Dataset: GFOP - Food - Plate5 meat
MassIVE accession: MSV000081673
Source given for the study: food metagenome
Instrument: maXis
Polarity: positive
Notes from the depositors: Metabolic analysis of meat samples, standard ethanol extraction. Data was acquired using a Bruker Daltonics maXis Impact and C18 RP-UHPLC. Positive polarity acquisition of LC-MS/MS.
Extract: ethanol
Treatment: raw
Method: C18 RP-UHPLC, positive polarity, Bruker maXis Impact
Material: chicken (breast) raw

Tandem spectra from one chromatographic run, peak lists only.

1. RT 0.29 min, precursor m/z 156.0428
81.0462 = 8
82.0532 = 8
83.0609 = 26
93.0465 = 28
95.0601 = 5
109.0781 = 4
110.0718 = 100
111.0530 = 4
111.0771 = 5

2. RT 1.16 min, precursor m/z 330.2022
70.0670 = 9
105.0353 = 21
149.0139 = 4
149.0596 = 100
217.1215 = 8
229.1560 = 12

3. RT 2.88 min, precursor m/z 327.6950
70.0673 = 14
84.0823 = 16
129.1030 = 100
130.0517 = 5
131.0012 = 5
141.1023 = 10
149.0617 = 6
156.1249 = 10
211.1452 = 7
214.1953 = 7
224.1737 = 7
226.1561 = 64
227.1003 = 9
227.1562 = 9
245.1130 = 25
270.1806 = 14
292.1795 = 6
321.2300 = 9

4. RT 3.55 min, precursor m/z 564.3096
129.1030 = 79
155.0830 = 27
169.0984 = 18
181.0975 = 15
187.1079 = 69
199.1088 = 24
226.1574 = 100
227.1027 = 28
227.1582 = 16
240.1359 = 22
319.6791 = 16
337.1884 = 14
353.1844 = 15
381.1774 = 41
396.7169 = 36
397.2199 = 17
412.2549 = 27
505.2735 = 15

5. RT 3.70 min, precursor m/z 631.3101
70.0666 = 8
125.0714 = 9
157.0965 = 7
159.0927 = 17
185.0938 = 8
256.1452 = 41
284.1405 = 62
285.1438 = 10
317.1145 = 36
318.1186 = 8
334.1410 = 36
335.1452 = 6
371.1652 = 6
431.1922 = 100
432.1968 = 26
518.2233 = 13
519.2236 = 5
631.3139 = 6

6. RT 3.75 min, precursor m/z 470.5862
70.0665 = 17
86.0978 = 11
110.0721 = 16
120.0814 = 100
121.0827 = 14
129.1037 = 27
136.0755 = 8
166.0623 = 8
183.1484 = 18
191.1213 = 10
212.1024 = 8
226.1534 = 11
230.1146 = 9
235.1166 = 29
237.1322 = 10
370.1716 = 17
454.2668 = 8
467.2220 = 14

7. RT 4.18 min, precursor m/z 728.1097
102.0539 = 14
120.0814 = 100
185.0936 = 22
187.0730 = 32
201.0871 = 28
213.0881 = 40
284.1238 = 44
300.1179 = 23
316.1142 = 17
395.1589 = 14
413.1682 = 52
516.9603 = 16
615.2476 = 24
677.8459 = 18
678.0872 = 18
678.3343 = 15
678.5951 = 18
686.2842 = 28

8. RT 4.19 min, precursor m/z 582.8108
120.0808 = 13
166.0859 = 9
217.1322 = 11
264.1531 = 9
267.1335 = 7
278.1544 = 14
284.1724 = 8
305.1807 = 16
313.6920 = 7
435.7506 = 11
436.2508 = 7
461.7682 = 8
496.2939 = 10
509.2783 = 32
509.7797 = 17
510.2758 = 9
538.2767 = 11
582.8113 = 100

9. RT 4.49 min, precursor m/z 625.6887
393.9716 = 5
475.9951 = 5
477.9913 = 7
540.0067 = 15
541.0083 = 7
558.0168 = 6
622.0288 = 100
623.0314 = 82
624.0317 = 14

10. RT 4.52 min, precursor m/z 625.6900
393.9706 = 4
475.9933 = 5
477.9879 = 8
540.0054 = 13
541.0074 = 7
558.0139 = 5
622.0284 = 100
623.0308 = 75
624.0342 = 14

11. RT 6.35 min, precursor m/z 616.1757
291.9422 = 2
309.9516 = 3
329.9585 = 2
331.9512 = 3
393.9704 = 2
415.9735 = 3
437.1957 = 6
455.9889 = 5
475.9926 = 5
477.9898 = 8
540.0078 = 12
557.1631 = 27
558.0172 = 4
558.1723 = 13
614.1783 = 8
616.1791 = 100

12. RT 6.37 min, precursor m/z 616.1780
331.9559 = 3
393.9796 = 2
413.9777 = 3
415.9778 = 3
455.9844 = 4
475.9967 = 4
477.9927 = 6
498.1495 = 3
540.0081 = 20
555.1642 = 4
557.1628 = 38
558.0197 = 5
558.1666 = 11
614.1796 = 8
616.1766 = 100

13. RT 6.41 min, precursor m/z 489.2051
131.0025 = 20
149.0120 = 39
167.0246 = 13
184.0722 = 10
228.9697 = 37
246.9807 = 100
247.9825 = 8
248.9723 = 7
264.9908 = 14
311.1215 = 7
341.1329 = 11
359.1300 = 6
397.1570 = 69
398.1610 = 16
415.1683 = 73
416.1697 = 8
417.1623 = 8
433.1687 = 5

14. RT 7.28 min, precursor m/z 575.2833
104.1085 = 16
125.0014 = 4
184.0737 = 95
185.0769 = 5
258.1107 = 5
389.3061 = 4
455.3376 = 7
572.3705 = 31
573.3739 = 10
575.2845 = 100

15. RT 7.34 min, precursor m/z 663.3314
320.2657 = 2
543.3865 = 4
563.4157 = 2
622.0303 = 18
663.3361 = 100

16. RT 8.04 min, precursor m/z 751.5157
133.0880 = 4
751.5185 = 100

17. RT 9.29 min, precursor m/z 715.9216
126.0552 = 47
138.0555 = 23
139.0613 = 6
144.0657 = 40
168.0689 = 13
186.0776 = 58
204.0870 = 100
205.0891 = 13
252.2686 = 14
264.2695 = 99
265.2747 = 19
282.2808 = 23
283.2819 = 7
407.1544 = 6
502.5030 = 7
520.5119 = 39
521.5167 = 20
682.5709 = 5

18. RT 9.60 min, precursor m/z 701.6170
145.1020 = 6
184.0729 = 18
355.2975 = 15
384.2621 = 5
384.3249 = 100
385.3284 = 34
401.3560 = 66
402.3566 = 12
665.5930 = 28
666.6019 = 16
667.6044 = 8
698.4666 = 12
698.9753 = 16
699.4853 = 14
699.9800 = 10

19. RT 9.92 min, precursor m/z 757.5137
184.0741 = 100
185.0755 = 7
757.5140 = 25

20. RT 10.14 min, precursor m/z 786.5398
184.0741 = 100
185.0781 = 6
786.5396 = 23

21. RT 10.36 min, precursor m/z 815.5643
184.0741 = 100
815.5591 = 27

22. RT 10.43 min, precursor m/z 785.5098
184.0738 = 100
185.0763 = 6
647.5037 = 4
785.5153 = 37

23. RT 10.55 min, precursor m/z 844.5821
184.0763 = 8
233.1787 = 4
331.2078 = 3
447.2944 = 4
505.3380 = 6
844.5782 = 100

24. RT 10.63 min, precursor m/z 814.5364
184.0734 = 100
185.0776 = 8
417.2423 = 5
475.2895 = 4
533.3372 = 5
814.5341 = 81

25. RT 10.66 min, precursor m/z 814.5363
184.0737 = 100
185.0789 = 7
814.5354 = 48

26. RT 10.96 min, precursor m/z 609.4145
607.5328 = 4
609.4122 = 100

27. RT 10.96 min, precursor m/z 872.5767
87.0424 = 4
157.1248 = 3
184.0746 = 25
190.9020 = 10
206.1375 = 3
284.8167 = 3
475.2812 = 3
533.3209 = 5
575.5049 = 3
591.3708 = 3
649.4080 = 4
869.7163 = 3
870.7046 = 5
872.5781 = 100

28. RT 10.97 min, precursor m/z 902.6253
157.1063 = 6
175.1334 = 5
186.1208 = 5
389.2516 = 5
447.2939 = 6
505.3339 = 4
563.3837 = 4
601.5248 = 8
621.4173 = 5
679.4538 = 4
902.6266 = 100

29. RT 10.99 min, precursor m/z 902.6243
99.0819 = 3
117.0909 = 4
190.9050 = 4
326.0593 = 3
601.5208 = 4
621.4120 = 4
679.4586 = 5
737.5037 = 4
898.7545 = 4
902.6237 = 100

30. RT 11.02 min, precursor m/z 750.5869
586.4544 = 1
750.5861 = 100

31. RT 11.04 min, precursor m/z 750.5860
750.5857 = 100

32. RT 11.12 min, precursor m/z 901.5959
99.0824 = 2
157.1197 = 2
200.1310 = 2
258.1661 = 3
417.2426 = 3
475.2865 = 6
533.3265 = 4
534.3298 = 3
591.3680 = 2
649.4219 = 4
707.4561 = 6
708.4621 = 3
765.4872 = 3
823.5440 = 2
897.7376 = 4
899.1259 = 3
899.6221 = 3
901.5945 = 100

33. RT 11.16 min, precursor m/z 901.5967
200.1204 = 4
316.2041 = 4
337.1011 = 4
475.2882 = 9
533.3456 = 4
823.5388 = 4
897.7488 = 5
898.7564 = 4
901.5958 = 100

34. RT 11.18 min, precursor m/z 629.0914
117.0918 = 4
190.9016 = 4
389.2486 = 5
409.7656 = 4
438.2881 = 3
438.7914 = 3
447.2898 = 3
505.3332 = 3
563.3805 = 4
621.4141 = 5
629.0928 = 100

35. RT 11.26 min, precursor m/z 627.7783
389.2571 = 63
613.0817 = 100
625.0332 = 73
625.4048 = 74

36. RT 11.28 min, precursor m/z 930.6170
87.0448 = 3
157.1208 = 2
359.2025 = 2
417.2463 = 5
475.2905 = 3
533.3268 = 6
534.3297 = 2
591.3713 = 4
621.4176 = 2
649.4125 = 3
707.4559 = 6
765.4926 = 3
823.5317 = 3
824.5425 = 2
881.5976 = 3
928.1355 = 2
928.6494 = 3
930.6172 = 100

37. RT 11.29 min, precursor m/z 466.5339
332.1041 = 4
466.5340 = 100

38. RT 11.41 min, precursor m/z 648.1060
337.1046 = 8
447.2970 = 3
496.3227 = 3
505.3297 = 2
621.4240 = 4
632.4343 = 3
648.1061 = 100

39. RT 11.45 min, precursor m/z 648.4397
135.0044 = 2
186.1233 = 2
337.1017 = 6
380.2439 = 2
400.2657 = 2
409.2670 = 2
417.2514 = 2
438.2878 = 2
452.7878 = 2
496.3319 = 2
505.3438 = 3
563.3784 = 2
591.3762 = 2
621.4167 = 2
632.0802 = 2
632.4261 = 2
646.6278 = 2
648.4403 = 100

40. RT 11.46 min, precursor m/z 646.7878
337.1048 = 52
389.2571 = 97
409.2625 = 70
409.7751 = 94
423.2674 = 58
467.3065 = 100
475.2867 = 64
505.3355 = 84
533.3295 = 52
563.3784 = 70
621.4196 = 56
622.4220 = 70
632.0999 = 79
632.4221 = 76
643.4354 = 75

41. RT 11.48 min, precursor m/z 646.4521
99.0804 = 50
135.0020 = 95
176.0698 = 52
337.1064 = 99
389.2553 = 100
409.2649 = 55
505.3346 = 84
563.3745 = 72
632.0838 = 50
632.4294 = 53
643.4383 = 95
643.7747 = 69
644.1033 = 71

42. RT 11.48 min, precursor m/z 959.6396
200.1207 = 4
417.2450 = 4
475.2842 = 4
533.3349 = 4
591.3782 = 4
649.4118 = 3
707.4565 = 4
765.4846 = 4
823.5353 = 3
881.5770 = 3
936.6464 = 3
939.6269 = 3
957.1645 = 7
957.6786 = 4
959.6378 = 100

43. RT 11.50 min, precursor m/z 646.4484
87.0451 = 100
132.9895 = 70
134.9995 = 57
409.7707 = 53
438.2932 = 81
447.2927 = 76
467.3100 = 74
505.3333 = 93
525.3474 = 85
554.3771 = 61
564.3793 = 53
591.3755 = 61
632.0874 = 83
632.4230 = 73
643.4326 = 53

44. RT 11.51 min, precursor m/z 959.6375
87.0469 = 4
99.0802 = 4
258.1629 = 3
417.2478 = 3
475.2873 = 4
591.3795 = 4
649.4136 = 6
765.4936 = 5
823.5348 = 4
957.1514 = 3
957.6595 = 3
959.6425 = 100

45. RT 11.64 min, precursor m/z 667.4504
87.0429 = 4
117.0909 = 5
409.2638 = 5
438.2885 = 6
452.2874 = 3
621.4170 = 3
649.4124 = 4
651.4379 = 7
652.0970 = 3
667.4499 = 100

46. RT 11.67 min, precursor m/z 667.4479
135.0039 = 4
342.7197 = 2
351.2289 = 2
447.2886 = 2
475.2838 = 2
481.3103 = 5
481.8019 = 2
496.3414 = 3
510.3271 = 3
510.8281 = 2
533.3287 = 4
591.3644 = 2
621.4183 = 2
649.4097 = 3
651.4361 = 3
651.7742 = 3
652.1011 = 2
667.4476 = 100

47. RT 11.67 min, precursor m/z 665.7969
117.0897 = 47
132.9865 = 36
135.0027 = 37
359.2032 = 55
389.2544 = 73
394.2384 = 41
423.7647 = 36
438.2906 = 41
467.3213 = 33
467.8082 = 66
506.3447 = 41
533.3190 = 42
539.3468 = 43
563.3828 = 37
651.4265 = 51
651.7706 = 100
652.4355 = 46
663.4399 = 47

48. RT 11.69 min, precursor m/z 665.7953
200.1241 = 42
380.2457 = 49
389.2547 = 56
417.2554 = 56
423.2682 = 100
447.2860 = 63
467.3065 = 61
467.8100 = 47
475.2932 = 51
496.3305 = 50
505.3346 = 45
533.3252 = 51
554.3602 = 48
621.4258 = 74
649.4258 = 45
651.4379 = 89
651.7729 = 83
652.1061 = 55

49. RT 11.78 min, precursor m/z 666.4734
135.0011 = 27
383.1428 = 13
409.2638 = 15
438.2845 = 14
439.2002 = 26
440.2061 = 13
447.2955 = 13
467.3161 = 14
495.2698 = 100
496.2696 = 32
505.3407 = 15
551.3324 = 69
552.3342 = 37
563.3708 = 14
607.3913 = 54
608.3944 = 28
663.4572 = 41
664.4480 = 24

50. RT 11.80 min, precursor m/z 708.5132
439.1992 = 10
495.2656 = 54
496.2701 = 16
551.3298 = 71
552.3318 = 31
553.3325 = 5
607.3911 = 100
608.3987 = 38
609.3983 = 12
663.4544 = 92
664.4579 = 42
665.4580 = 6
708.5074 = 7

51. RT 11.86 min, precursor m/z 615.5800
135.0020 = 3
615.5814 = 100

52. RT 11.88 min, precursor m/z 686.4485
87.0448 = 3
135.0050 = 5
258.1612 = 2
417.2449 = 3
423.2641 = 4
452.2745 = 2
467.3130 = 3
475.2910 = 5
533.3214 = 2
539.8552 = 3
591.3744 = 3
670.7840 = 3
671.1125 = 4
671.4491 = 3
683.4385 = 2
686.4491 = 100

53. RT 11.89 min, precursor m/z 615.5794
135.0023 = 5
615.5819 = 100

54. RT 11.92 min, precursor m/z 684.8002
87.0454 = 59
394.2439 = 81
417.2458 = 78
423.2665 = 94
447.2927 = 54
452.2845 = 56
475.2936 = 52
487.3230 = 46
505.3329 = 46
510.3274 = 44
510.8178 = 41
533.3239 = 56
539.3414 = 40
591.3658 = 74
649.4122 = 100
671.4406 = 44
671.7850 = 52
679.4951 = 47

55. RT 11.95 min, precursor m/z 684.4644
135.0023 = 38
200.1229 = 25
452.2857 = 22
467.3118 = 22
475.2896 = 48
481.3134 = 30
533.3267 = 37
559.5125 = 27
591.3747 = 38
615.4979 = 100
616.5018 = 29
649.4199 = 27
670.7895 = 22
671.1133 = 41
682.4601 = 22
684.4577 = 29

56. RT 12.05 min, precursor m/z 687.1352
117.0910 = 4
134.9996 = 4
389.2568 = 2
400.2656 = 2
409.2708 = 2
438.2858 = 2
447.2912 = 2
467.3127 = 3
496.8229 = 3
615.5018 = 3
671.1208 = 3
683.4446 = 3
685.2961 = 2
685.4386 = 11
687.1342 = 100

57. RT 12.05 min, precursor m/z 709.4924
135.0040 = 4
641.5110 = 100
642.5164 = 34
643.5225 = 9
686.8060 = 9
687.1315 = 12
687.4650 = 8
705.7919 = 10
706.1308 = 16
706.4705 = 19

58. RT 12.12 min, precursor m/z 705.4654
365.7242 = 6
417.2442 = 5
475.2828 = 5
481.3099 = 6
588.5322 = 5
641.5068 = 31
642.5104 = 9
690.1108 = 9
690.4600 = 8
705.4654 = 100

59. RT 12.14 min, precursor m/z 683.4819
409.2703 = 5
438.2820 = 5
615.4954 = 100
616.5007 = 51
617.5064 = 8

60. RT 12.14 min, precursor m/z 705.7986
359.2565 = 3
394.2510 = 4
423.2722 = 5
452.2828 = 4
475.2864 = 7
481.3092 = 5
510.3239 = 4
626.4157 = 3
641.5145 = 74
642.5155 = 25
643.5228 = 5
686.8024 = 3
690.1276 = 7
690.4595 = 6
690.7973 = 5
705.7982 = 100
